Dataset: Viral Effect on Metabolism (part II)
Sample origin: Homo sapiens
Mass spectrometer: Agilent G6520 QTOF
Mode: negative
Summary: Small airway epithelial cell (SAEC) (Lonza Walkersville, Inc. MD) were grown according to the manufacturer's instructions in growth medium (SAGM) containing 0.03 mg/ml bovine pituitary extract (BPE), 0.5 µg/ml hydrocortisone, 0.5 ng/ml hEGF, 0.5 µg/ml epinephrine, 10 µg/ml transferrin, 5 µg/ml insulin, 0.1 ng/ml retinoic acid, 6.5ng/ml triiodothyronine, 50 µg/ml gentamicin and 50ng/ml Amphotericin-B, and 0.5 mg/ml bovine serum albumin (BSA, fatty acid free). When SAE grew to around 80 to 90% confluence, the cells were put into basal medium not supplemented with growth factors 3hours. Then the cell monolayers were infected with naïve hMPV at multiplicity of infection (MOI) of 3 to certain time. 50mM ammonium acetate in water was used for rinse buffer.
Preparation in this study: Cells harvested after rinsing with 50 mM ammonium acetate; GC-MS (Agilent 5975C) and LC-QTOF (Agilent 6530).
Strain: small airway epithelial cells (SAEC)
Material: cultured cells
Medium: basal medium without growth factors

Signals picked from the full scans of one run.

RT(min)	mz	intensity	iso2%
21.66	475.302	1.1e3	-
21.68	463.291	1.1e3	-
21.68	419.274	1.1e3	-
21.71	609.357	1.0e3	-
21.73	227.201	1.2e3	-
21.76	253.071	1.4e3	-
21.76	202.055	1.0e3	-
21.78	214.915	1.4e3	-
21.80	450.310	1.5e3	-
21.80	263.036	1.3e3	-
21.81	180.996	1.1e3	-
21.83	274.882	1.1e3	-
21.85	461.287	1.5e3	-
21.86	94.981	1.1e3	-
21.86	489.278	1.1e3	-
21.86	414.870	1.0e3	-
21.95	294.890	1.1e3	-
21.96	253.068	1.3e3	-
21.98	174.059	2.2e3	-
21.98	234.924	1.9e3	-
21.98	198.955	1.7e3	-
21.98	583.340	1.2e3	-
21.98	347.211	1.2e3	-
22.03	263.039	1.3e3	-
22.05	253.071	1.5e3	-
22.05	270.885	1.3e3	-
22.05	255.024	1.1e3	-
22.10	337.235	1.0e3	-
22.11	463.288	1.0e3	-
22.13	249.021	2.2e3	-
22.15	286.911	2.8e3	-
22.18	209.069	1.7e3	-
22.21	192.070	1.3e3	-
22.21	260.918	1.1e3	-
22.23	166.975	1.3e3	-
22.25	475.299	1.1e3	-
22.26	270.882	1.5e3	-
22.28	270.881	1.8e3	-
22.31	188.938	1.1e3	-
22.35	176.976	1.0e3	-
22.36	391.248	1.0e3	-
22.38	216.919	1.2e3	-
22.38	432.263	1.1e3	-
22.40	271.028	1.6e3	-
22.43	461.291	1.1e3	-
22.46	176.980	1.2e3	-
22.50	209.068	1.6e3	-
22.51	116.999	1.0e3	-
22.54	249.025	2.3e3	-
22.54	609.352	1.1e3	-
22.56	134.970	1.4e3	-
22.56	288.914	1.3e3	-
22.58	198.954	1.5e3	-
22.58	288.910	1.4e3	-
22.58	461.286	1.3e3	-
22.61	193.054	2.6e3	-
22.61	271.083	1.2e3	-
22.68	473.279	1.6e3	-
22.69	345.014	1.0e3	-
22.73	249.022	2.0e3	-
22.73	132.997	1.3e3	-
22.78	198.954	1.7e3	-
22.78	259.921	1.6e3	-
22.78	263.038	1.3e3	-
22.79	439.875	1.0e3	-
22.83	247.056	3.3e3	-
22.83	116.999	1.0e3	-
22.84	294.890	1.4e3	-
22.84	255.026	1.3e3	-
22.84	215.036	1.0e3	-
22.88	450.309	1.0e3	-
22.89	168.965	1.0e3	-
22.93	176.977	1.1e3	-
22.94	398.862	1.4e3	-
22.94	450.314	1.1e3	-
22.96	167.024	1.1e3	-
23.01	114.926	1.5e3	-
23.04	461.288	1.0e3	-
23.08	198.955	1.6e3	-
23.14	192.903	2.3e3	-
23.16	215.034	1.0e3	-
23.16	275.103	1.0e3	-
23.18	288.910	1.7e3	-
23.21	196.903	1.1e3	-
23.21	314.881	1.0e3	-
23.23	432.264	1.1e3	-
23.23	195.034	1.1e3	-
23.24	214.914	2.0e3	-
23.26	132.997	1.1e3	-
23.29	270.881	1.9e3	-
23.33	398.861	1.5e3	-
23.33	216.920	1.3e3	-
23.33	780.028	1.1e3	-
23.33	473.845	1.1e3	-
23.36	255.024	1.1e3	-
23.36	176.980	1.0e3	-
23.38	192.070	1.1e3	-
23.39	448.268	1.3e3	-
23.39	116.998	1.2e3	-
23.41	176.974	1.1e3	-
23.48	195.034	1.1e3	-
23.49	473.276	1.4e3	-
23.49	196.904	1.4e3	-
23.49	275.107	1.2e3	-
23.54	167.025	1.2e3	-
23.58	417.270	1.0e3	-
23.61	440.871	2.4e3	-
23.61	263.038	1.5e3	-
23.61	116.072	1.0e3	-
23.64	198.955	1.5e3	-
23.68	500.837	1.2e3	-
23.68	196.993	1.2e3	-
23.73	288.911	1.8e3	-
23.74	591.333	1.1e3	-
23.76	297.028	1.1e3	-
23.78	249.021	2.1e3	-
23.78	196.904	1.1e3	-
23.83	434.971	1.4e3	-
23.84	271.078	1.1e3	-
23.84	195.033	1.0e3	-
23.88	214.913	2.4e3	-
23.91	518.848	2.0e3	-
23.91	275.105	1.2e3	-
23.93	356.994	2.3e3	-
23.93	318.261	1.2e3	-
23.93	473.840	1.1e3	-
23.94	247.056	3.1e3	-
23.96	583.339	1.0e3	-
23.98	337.234	3.3e3	-
23.98	241.216	3.2e3	-
23.98	281.248	3.2e3	-
23.98	227.202	3.0e3	-
23.98	311.168	2.8e3	-
23.98	325.185	2.1e3	-
23.98	1030.012	2.1e3	-
23.98	939.997	1.6e3	-
23.98	1062.021	1.4e3	-
23.98	882.999	1.3e3	-
23.98	286.047	1.2e3	-
23.98	199.169	1.1e3	-
23.98	216.920	1.1e3	-
23.98	261.058	1.0e3	-
23.99	312.900	1.2e3	-
24.01	192.068	1.2e3	-
24.03	121.130	1.3e3	-
24.03	196.909	1.2e3	-
24.04	517.849	1.2e3	-
24.06	380.902	1.6e3	-
24.06	263.040	1.2e3	-
24.08	176.930	2.4e3	-
24.08	473.282	1.3e3	-
24.09	253.070	1.9e3	-
24.09	255.023	1.2e3	-
24.16	448.268	1.0e3	-
24.18	121.130	1.4e3	-
24.18	439.874	1.3e3	-
24.18	473.275	1.1e3	-
24.18	235.178	1.0e3	-
24.21	414.872	2.2e3	-
24.21	358.879	2.1e3	-
24.21	345.012	1.3e3	-
24.23	270.881	1.9e3	-
24.23	475.841	1.7e3	-
24.23	198.953	1.4e3	-
24.24	397.864	2.6e3	-
24.24	196.904	1.3e3	-
24.28	398.862	2.0e3	-
24.28	191.020	1.0e3	-
24.29	534.807	1.9e3	-
24.29	254.905	1.6e3	-
24.29	132.996	1.3e3	-
24.31	473.278	1.2e3	-
24.31	234.047	1.1e3	-
24.33	132.936	2.8e3	-
24.33	196.995	1.2e3	-
24.33	450.315	1.1e3	-
24.34	195.033	1.2e3	-
24.34	176.976	1.1e3	-
24.36	247.056	3.3e3	-
24.36	476.839	1.4e3	-
24.38	196.908	1.4e3	-
24.39	314.878	1.0e3	-
24.44	198.956	1.6e3	-
24.44	176.980	1.1e3	-
24.44	254.954	1.0e3	-
24.46	271.077	1.1e3	-
24.48	249.024	2.2e3	-
24.49	254.907	1.4e3	-
24.54	312.901	1.2e3	-
24.56	196.903	1.4e3	-
24.58	450.309	1.1e3	-
24.59	249.023	2.5e3	-
24.59	293.890	2.2e3	-
24.59	434.970	1.6e3	-
24.63	345.012	1.4e3	-
24.66	293.893	2.0e3	-
24.66	255.020	1.1e3	-
24.69	216.918	1.2e3	-
24.73	116.998	1.2e3	-
24.73	176.977	1.1e3	-
24.76	196.907	2.1e3	-
24.76	325.023	1.0e3	-
24.76	337.232	1.0e3	-
24.78	395.867	2.1e3	-
24.78	255.026	1.3e3	-
24.81	435.284	1.5e3	-
24.81	578.814	1.3e3	-
24.83	270.881	2.1e3	-
24.84	473.844	1.3e3	-
24.86	253.070	2.0e3	-
24.88	260.918	1.8e3	-
24.89	476.332	1.2e3	-
24.94	186.975	3.2e3	-
24.94	122.969	1.4e3	-
24.94	354.855	1.3e3	-
24.96	214.912	1.7e3	-
24.96	473.275	1.2e3	-
24.98	423.274	1.2e3	-
24.99	398.863	1.9e3	-
25.01	249.025	2.2e3	-
25.04	274.881	2.7e3	-
25.04	461.290	1.0e3	-
25.08	255.023	1.1e3	-
25.08	216.920	1.1e3	-
25.09	260.918	1.5e3	-
25.09	275.104	1.1e3	-
25.11	983.998	2.1e3	-
25.11	365.258	1.2e3	-
25.14	198.958	1.3e3	-
25.16	605.996	1.0e3	-
25.19	210.922	3.3e3	-
25.19	293.891	2.4e3	-
25.21	134.972	2.0e3	-
25.21	196.933	1.0e3	-
25.23	248.972	1.4e3	-
25.26	257.924	2.6e3	-
25.26	168.964	1.5e3	-
25.26	260.920	1.2e3	-
25.29	609.350	1.4e3	-
25.34	193.054	2.9e3	-
25.34	196.994	1.4e3	-
25.36	591.336	1.1e3	-
25.38	195.033	1.2e3	-
25.39	294.890	2.2e3	-
25.39	312.903	1.2e3	-
25.39	112.985	1.1e3	-
25.39	275.108	1.0e3	-
25.41	430.834	1.1e3	-
25.43	306.076	2.0e3	-
25.44	214.914	2.4e3	-
25.44	449.289	1.7e3	-
25.44	198.955	1.4e3	-
25.48	448.264	1.1e3	-
25.48	253.216	1.0e3	-
25.49	263.038	1.6e3	-
25.49	518.847	1.4e3	-
25.53	311.902	1.2e3	-
25.53	364.238	1.2e3	-
25.56	174.060	2.0e3	-
25.56	325.023	1.2e3	-
25.61	358.880	1.9e3	-
25.63	247.056	3.6e3	-
25.63	196.904	1.7e3	-
25.63	254.958	1.2e3	-
25.66	116.998	1.2e3	-
25.69	461.289	1.2e3	-
25.69	204.912	1.0e3	-
25.73	260.918	1.5e3	-
25.73	473.280	1.3e3	-
25.73	255.026	1.1e3	-
25.74	364.889	1.4e3	-
25.76	259.921	2.0e3	-
25.79	294.889	2.2e3	-
25.81	155.060	1.3e3	-
25.81	176.976	1.0e3	-
25.84	249.024	2.3e3	-
25.88	318.887	1.6e3	-
25.88	196.907	1.5e3	-
25.89	98.952	1.8e3	-
25.91	176.980	1.2e3	-
25.91	117.000	1.0e3	-
25.93	456.830	2.0e3	-
25.93	395.868	1.9e3	-
25.93	286.048	1.1e3	-
25.96	227.202	1.1e3	-
25.96	297.029	1.1e3	-
25.96	272.936	1.1e3	-
26.01	204.914	1.0e3	-
26.06	198.954	1.4e3	-
26.08	338.896	3.1e3	-
26.09	306.079	1.9e3	-
26.13	263.038	1.5e3	-
26.13	473.274	1.2e3	-
26.13	578.816	1.1e3	-
26.18	412.823	1.6e3	-
26.18	380.903	1.3e3	-
26.18	271.077	1.2e3	-
26.18	983.996	1.1e3	-
26.19	473.280	1.3e3	-
26.21	370.867	2.7e3	-
26.21	434.970	1.4e3	-
26.23	195.034	1.2e3	-
26.23	215.036	1.1e3	-
26.24	263.041	1.5e3	-
26.28	352.857	2.8e3	-
26.28	216.919	1.2e3	-
26.29	198.958	1.2e3	-
26.33	196.904	1.6e3	-
26.34	312.900	1.3e3	-
26.39	249.025	2.2e3	-
26.39	196.908	1.6e3	-
26.39	780.027	1.1e3	-
26.39	176.977	1.1e3	-
26.41	234.923	3.4e3	-
26.41	254.905	1.7e3	-
26.41	263.038	1.3e3	-
26.43	288.910	2.3e3	-
26.43	414.870	1.7e3	-
26.46	448.987	1.0e3	-
26.49	781.469	1.0e3	-
26.51	461.287	1.7e3	-
26.51	168.964	1.6e3	-
26.51	391.245	1.3e3	-
26.54	294.891	1.7e3	-
26.58	137.936	2.3e3	-
26.58	489.295	1.6e3	-
26.58	260.919	1.5e3	-
26.58	270.882	1.5e3	-
26.58	195.033	1.2e3	-
26.59	307.014	1.0e3	-
26.61	186.975	3.5e3	-
26.61	301.237	1.1e3	-
26.63	274.883	1.7e3	-
26.63	341.026	1.1e3	-
26.64	180.995	1.1e3	-
26.64	195.036	1.1e3	-
26.64	617.359	1.1e3	-
26.66	198.957	1.4e3	-
26.66	462.284	1.3e3	-
26.68	287.046	1.1e3	-
26.69	253.069	2.9e3	-
26.69	307.010	1.3e3	-
26.69	262.073	1.2e3	-
26.71	627.365	1.3e3	-
26.71	321.192	1.0e3	-
26.73	318.262	3.4e3	-
26.74	451.315	1.4e3	-
26.74	593.333	1.2e3	-
26.76	409.279	2.2e3	-
26.76	232.178	1.5e3	-
26.76	511.278	1.4e3	-
26.76	446.277	1.4e3	-
26.76	775.433	1.3e3	-
26.76	600.379	1.2e3	-
26.76	491.283	1.1e3	-
26.76	571.238	1.1e3	-
26.78	448.269	2.3e3	-
26.78	489.287	2.2e3	-
26.78	304.169	2.1e3	-
26.78	404.233	1.4e3	-
26.78	195.032	1.3e3	-
26.78	313.233	1.2e3	-
26.78	516.294	1.1e3	-
26.79	477.328	1.9e3	-
26.79	406.245	1.5e3	-
26.79	517.281	1.4e3	-
26.79	287.221	1.4e3	-
26.79	474.277	1.4e3	-
26.79	389.266	1.4e3	-
26.79	492.329	1.1e3	-
26.79	501.269	1.0e3	-
26.79	215.035	1.0e3	-
26.81	450.313	3.4e3	-
26.81	599.378	3.3e3	-
26.81	475.301	2.4e3	-
26.81	755.458	2.1e3	-
26.81	445.289	1.9e3	-
26.81	635.363	1.6e3	-
26.81	301.235	1.6e3	-
26.81	116.999	1.6e3	-
26.81	538.327	1.3e3	-
26.81	563.348	1.3e3	-
26.81	621.358	1.2e3	-
26.81	513.281	1.1e3	-
26.83	420.260	1.5e3	-
26.83	255.023	1.4e3	-
26.83	488.279	1.1e3	-
26.84	271.031	3.4e3	-
26.84	344.991	3.2e3	-
26.84	495.286	1.3e3	-
26.84	318.148	1.3e3	-
26.84	217.103	1.3e3	-
26.84	601.344	1.2e3	-
26.84	603.349	1.1e3	-
26.86	583.341	3.0e3	-
26.86	565.322	2.4e3	-
26.86	423.275	2.3e3	-
26.86	347.212	2.2e3	-
26.86	624.404	2.0e3	-
26.86	334.144	1.3e3	-
